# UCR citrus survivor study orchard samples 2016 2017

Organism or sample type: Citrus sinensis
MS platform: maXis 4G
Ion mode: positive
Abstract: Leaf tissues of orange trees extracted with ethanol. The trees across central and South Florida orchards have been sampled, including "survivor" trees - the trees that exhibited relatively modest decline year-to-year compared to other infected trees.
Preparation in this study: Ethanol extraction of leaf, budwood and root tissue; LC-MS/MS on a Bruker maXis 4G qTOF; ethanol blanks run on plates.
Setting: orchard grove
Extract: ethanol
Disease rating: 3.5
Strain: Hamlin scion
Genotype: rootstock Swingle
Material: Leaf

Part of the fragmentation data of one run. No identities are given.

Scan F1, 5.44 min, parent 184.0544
strong (>30%): 161.0381 179.0461
medium (5-30%): 75.0248 97.9683 103.9514 131.9767 134.1528 134.9401 141.9606 143.9927 156.9742 159.9689 160.0447 170.0413 173.0503 175.0421 177.9779 182.0562

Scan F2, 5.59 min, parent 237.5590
strong (>30%): 120.0570 133.1011 164.0773 168.0260 188.0247 197.0314 207.0373 218.0406 218.7783 225.2566 226.0512 230.0448 235.0490
medium (5-30%): 119.0469 156.9909 161.0211 162.0296 167.0176 179.0164 196.0406 201.0313 203.0574

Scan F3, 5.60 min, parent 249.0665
strong (>30%): 118.0426 179.0227 190.0183 197.0274 209.0218 211.0329 219.0432 226.0574 227.0382 229.0269 230.0524 231.9177 234.0035 238.0478 242.0623 247.0689
medium (5-30%): 124.0867 138.9984 141.9834 184.9694 201.9837 240.2771

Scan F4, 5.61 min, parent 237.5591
strong (>30%): 84.9598 131.0924 196.0377 206.9635 211.0278 217.0028 219.0400 228.0309 230.0558 235.0588
medium (5-30%): 134.8791 167.0197 176.0240 176.9880 197.0140 217.2472 220.9384 227.0723 227.0942 231.0889

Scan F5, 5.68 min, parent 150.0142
strong (>30%): 150.0155
medium (5-30%): 99.0022 104.0063 105.0315 110.0113 131.9984 133.0877 145.0399 146.0326 147.0321

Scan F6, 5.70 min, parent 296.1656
strong (>30%): 131.0510 135.0809 166.1236 296.1685
medium (5-30%): 97.0975 103.0573 117.9958 120.0544 175.0699 181.0508 202.9446 249.0080 261.1305 264.2030 266.9456 271.9239 272.9149 274.0964
weak (<5%): 189.9890 195.0859 208.1026 270.9237

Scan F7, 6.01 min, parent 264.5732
strong (>30%): 226.0251 243.0373 245.0574 246.0307 253.0632
medium (5-30%): 134.9432 158.0125 172.0182 176.0139 177.0486 178.0187 179.0263 192.9106 197.0639 212.0299 224.7429 231.0756 235.0383 245.9538 248.9352 250.0266 250.0634

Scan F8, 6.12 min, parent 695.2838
strong (>30%): 437.1947
medium (5-30%): 229.0978 240.9786 259.0909 306.9626 335.0714 353.0702 436.1001 437.1427 438.1985 439.2145 452.8380 463.8632 481.7666 529.6003 538.7875 540.7637 570.7257 570.8449 591.1324 595.8457 625.7946

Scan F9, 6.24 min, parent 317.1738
strong (>30%): 317.1737
medium (5-30%): 149.0594 306.0202
weak (<5%): 105.0250 109.0941 131.0853 151.0655 175.0166 206.9702 225.0329 228.9620 240.0706 240.9879 258.9117 271.0643 287.1602 288.0807 296.9056 297.3088 300.9223 302.0759 303.0745

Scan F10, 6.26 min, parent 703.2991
strong (>30%): 703.3002
medium (5-30%): 497.1803 657.2663 658.2633 685.2895 687.2830 699.3590 700.3540 701.3560
weak (<5%): 483.1672 498.1875 499.1889 500.1641 516.1820 525.2224 537.3118 556.1970 557.1978 559.1707 629.2258 659.2681 686.2845

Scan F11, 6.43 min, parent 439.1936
strong (>30%): 439.1917
medium (5-30%): 353.1674 361.1586 362.1567 368.8894 437.1960
weak (<5%): 99.9936 173.0122 195.0520 290.0783 293.9065 304.2486 337.1091 345.1320 362.0984 385.2240 396.8961 399.1461 414.1582 419.1569 420.7790 427.0229

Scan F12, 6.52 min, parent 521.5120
strong (>30%): 104.1063 184.0727 498.4841 507.4998 518.3287 519.3190
medium (5-30%): 229.1112 250.9176 261.1126 348.8376 350.1908 364.1578 370.8795 395.9894 433.8419 461.8058 489.3406 497.0952 507.9735 508.0064 508.5154 519.3589

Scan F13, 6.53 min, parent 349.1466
strong (>30%): 131.0649 140.9868 155.0451 173.1031 205.1154 232.9320 247.1882 251.9204 259.0919 260.0623 260.9196 263.9292 282.9020 292.8966 300.9050 307.1031 308.8988 315.1092 317.9333 322.0265 323.8915 327.1142

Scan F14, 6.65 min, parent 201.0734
strong (>30%): 176.9814 178.0583 187.0612 201.0760
medium (5-30%): 84.0105 95.0840 134.9582 147.1107 153.9650 158.9669 175.9744 178.9447 181.9846 182.9835 185.9693 189.0165 194.9643 194.9952 198.0495

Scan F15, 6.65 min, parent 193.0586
strong (>30%): 160.0493 161.0457 169.0228 169.0718 170.0434 178.0560 179.0472 182.0461 187.0611 190.0678
medium (5-30%): 115.0531 143.0178 143.0474 148.9354 151.9665 158.0202 163.9638 173.2095 178.1528 181.0217 181.0555 190.1654

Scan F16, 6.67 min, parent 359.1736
strong (>30%): 359.1748
medium (5-30%): 135.0250 143.0825 149.0148 156.0150 187.0706 214.0612 228.0574 229.0917 278.1546 278.9278 279.9247 283.2152 290.8908 332.2170 333.1592 334.0529 337.2066
weak (<5%): 125.0953 156.0400 205.0419 312.9120

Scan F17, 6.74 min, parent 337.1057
strong (>30%): 337.1039
medium (5-30%): 185.0817 207.0173 211.9772 219.0659 225.0847 229.0845 240.1652 248.1704 258.9019 276.9031 278.8751 289.1785 294.0130 294.9279 296.2717 308.9059 312.9273 313.1962 315.1080 335.1277 335.1848

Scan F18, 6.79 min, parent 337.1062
strong (>30%): 335.1240 337.1079
medium (5-30%): 143.1109 190.9813 251.9671 252.8661 267.9090 269.8926 271.8814 285.2692 290.9921 292.9101 294.9187 306.9497 310.0704 312.9313 313.2089 322.0782 324.9159 333.0549 335.0946
weak (<5%): 313.9239

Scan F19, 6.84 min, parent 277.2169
strong (>30%): 81.0697 131.0019 149.0098 156.0368 165.0426 229.9956 234.9590
medium (5-30%): 86.0947 118.0253 121.1022 133.0354 141.0345 170.9946 177.0078 193.9786 215.1348 222.0824 233.0355 235.1019 252.9613 257.2606 265.0982

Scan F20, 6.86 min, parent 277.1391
strong (>30%): 277.1390
medium (5-30%): 149.0126 156.0357
weak (<5%): 81.0698 95.0844 109.0240 109.1020 131.0006 138.0258 147.0313 165.0407 167.0218 191.0173 194.9090 203.0207 211.9873 229.0880 229.9932 245.0346 257.9706 258.1317 275.3053

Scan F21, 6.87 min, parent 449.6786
strong (>30%): 130.0496 449.6766
medium (5-30%): 84.0428 155.0761 177.0373 251.1157 252.0987 255.0860 266.1138 273.0874 277.1393 278.1371 330.0918 353.9111 364.8687 376.3940 380.1121 384.8985 412.1740 418.6646 438.1733 442.1713

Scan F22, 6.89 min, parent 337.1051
strong (>30%): 337.1036
medium (5-30%): 97.0946 122.1017 131.0254 146.0199 229.0932 229.8700 241.0504 243.0984 254.8768 261.9160 290.8594 292.9018 306.0979 306.8931 312.9269 313.9292 318.8917 320.7825 324.1056 331.3880 335.2563

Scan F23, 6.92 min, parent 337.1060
strong (>30%): 337.1070
medium (5-30%): 79.0562 95.0850 186.9227 200.9336 229.9178 253.0887 259.1025 267.1598 269.1074 277.1337 282.8952 305.0748 308.9008 314.6699 314.9081 317.0654 317.6773 321.0621 321.9025 325.1829 335.1400

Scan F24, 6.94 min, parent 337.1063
strong (>30%): 337.1020
medium (5-30%): 74.9321 83.0210 158.9958 181.0009 187.1203 229.0865 236.0697 240.9068 276.9120 290.8891 294.9111 294.9341 297.0906 308.9083 312.8881 316.1089 317.0277 322.0999 326.0421 331.0271 335.1274

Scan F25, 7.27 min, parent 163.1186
strong (>30%): 163.1180
medium (5-30%): 121.0897 127.0323 134.0972 135.0854 141.0843 148.0392 148.0760 149.1191
weak (<5%): 106.0624 117.0798 120.0823 122.0922 139.9850 150.0865 150.1248

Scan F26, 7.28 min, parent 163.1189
strong (>30%): 163.1185
medium (5-30%): 81.0689 103.0513 121.0896 141.0864 148.0782 149.1183 161.0353
weak (<5%): 93.0561 140.0294 141.1755

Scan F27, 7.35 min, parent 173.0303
strong (>30%): 132.0045 150.0153
medium (5-30%): 84.9601 105.0170 122.0197 129.9891 149.9416 151.0154 155.0872 169.0511 173.0283

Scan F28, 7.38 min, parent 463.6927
strong (>30%): 130.0503 463.6955
medium (5-30%): 84.0442 110.0607 177.0388 233.0541 285.0994 311.1084 324.1159 348.4018 370.1594 383.1595 404.2360 411.0410 416.6642 426.1777 448.9313 455.1845 459.2125 460.2170
weak (<5%): 112.0133 273.1042

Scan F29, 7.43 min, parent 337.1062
strong (>30%): 337.1041
medium (5-30%): 81.0709 187.1434 190.0616 193.9583 237.0808 267.9190 288.8929 295.0465 298.3225 299.2503 300.9105 300.9408 308.9109 310.9159 311.9898 315.1082 316.0118 317.9402 326.9108 330.9243 335.2152

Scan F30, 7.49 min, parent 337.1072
strong (>30%): 337.1057
medium (5-30%): 95.0842 163.1527 197.0108 201.0679 229.0806 230.8385 232.0313 232.7448 245.0716 248.9520 252.9104 257.0376 307.0874 308.9044 314.8981 314.9702 317.9087 318.1751 330.9220 331.1930 335.2169
